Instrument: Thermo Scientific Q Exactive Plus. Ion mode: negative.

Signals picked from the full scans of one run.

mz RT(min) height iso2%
651.2882 9.40 8.5e5 -
575.2357 9.40 1.2e5 -
544.2599 9.40 1.1e5 -
668.2783 9.40 1.1e5 -
587.2889 9.40 9.7e4 -
619.3148 9.40 3.1e5 9
385.0938 9.42 3.1e5 -
193.0509 9.42 1.4e5 -
445.1910 9.43 4.0e5 -
167.1081 9.43 9.4e4 -
531.3010 9.43 9.1e4 21
193.0874 9.44 8.2e5 -
234.1141 9.44 2.5e5 -
393.1960 9.44 1.1e5 -
468.2151 9.46 1.3e5 -
241.1087 9.46 1.3e5 -
283.0618 9.47 6.2e5 -
625.2814 9.49 2.9e5 37
201.1138 9.49 8.8e5 -
611.2862 9.49 6.1e5 7
674.3206 9.49 2.8e5 -
657.2913 9.49 2.6e5 10
689.2285 9.49 2.3e5 19
131.0717 9.49 1.9e5 -
421.2606 9.49 1.5e5 -
467.2661 9.49 1.4e5 -
147.3277 9.49 1.1e5 -
89.0246 9.50 7.6e5 -
649.3094 9.50 2.4e5 -
666.3469 9.50 1.6e5 -
764.3756 9.50 1.5e5 -
363.1935 9.51 2.0e5 -
674.2820 9.51 1.7e5 -
345.1353 9.53 1.9e5 -
315.1281 9.53 1.3e5 -
695.3145 9.54 8.0e5 9
712.3053 9.54 9.8e4 -
587.2892 9.54 9.6e4 -
485.2228 9.55 2.1e5 -
619.2621 9.56 1.0e5 -
526.2494 9.56 1.1e5 -
464.2777 9.57 9.1e4 -
295.1559 9.59 1.3e5 -
565.3238 9.59 1.2e5 -
146.9663 9.61 5.7e5 -
398.2306 9.61 1.1e5 -
428.2124 9.63 2.2e5 -
301.0363 9.63 1.7e5 -
469.2280 9.63 1.0e5 -
499.3293 9.63 2.8e5 5
693.3356 9.63 1.7e5 -
529.3400 9.63 1.3e5 -
453.2869 9.63 9.2e4 -
429.1964 9.65 6.1e5 3
413.2558 9.65 3.6e5 -
487.2387 9.65 3.3e5 -
511.3292 9.65 1.5e5 -
582.2761 9.65 1.5e5 -
415.1803 9.65 1.1e5 -
413.2017 9.67 1.2e5 -
739.3413 9.68 7.0e5 10
536.3245 9.68 2.1e5 -
229.1452 9.68 1.7e5 -
515.2699 9.69 2.6e5 -
301.2029 9.70 1.7e5 -
568.2964 9.73 6.3e5 6
398.2307 9.73 9.8e4 -
359.1149 9.73 2.6e5 -
418.2823 9.73 2.5e5 -
435.2724 9.73 1.5e5 -
527.3243 9.74 1.2e5 -
386.1622 9.74 9.7e4 -
146.9664 9.75 5.8e5 -
565.3238 9.75 1.1e5 -
149.0612 9.76 6.0e5 -
737.3622 9.77 1.4e5 -
273.1717 9.77 1.3e5 -
289.1567 9.77 1.2e5 -
483.3341 9.77 1.5e5 -
448.2829 9.77 1.2e5 -
783.3904 9.80 6.4e5 11
453.2870 9.80 4.2e5 4
513.3448 9.80 2.2e5 6
343.0833 9.82 2.1e5 -
499.3292 9.82 2.0e5 5
277.1090 9.82 1.3e5 -
464.3028 9.83 3.1e5 7
568.2888 9.83 1.2e5 -
545.2803 9.83 1.1e5 -
445.1912 9.83 3.2e5 -
466.1994 9.84 1.4e5 -
407.2812 9.85 5.8e5 4
295.1228 9.85 1.8e5 -
413.2013 9.87 7.7e5 2
478.3186 9.88 2.7e5 -
528.2649 9.88 2.0e5 -
497.3134 9.88 1.2e5 -
781.4107 9.88 1.0e5 -
442.1915 9.89 3.2e5 -
353.1979 9.89 1.3e5 -
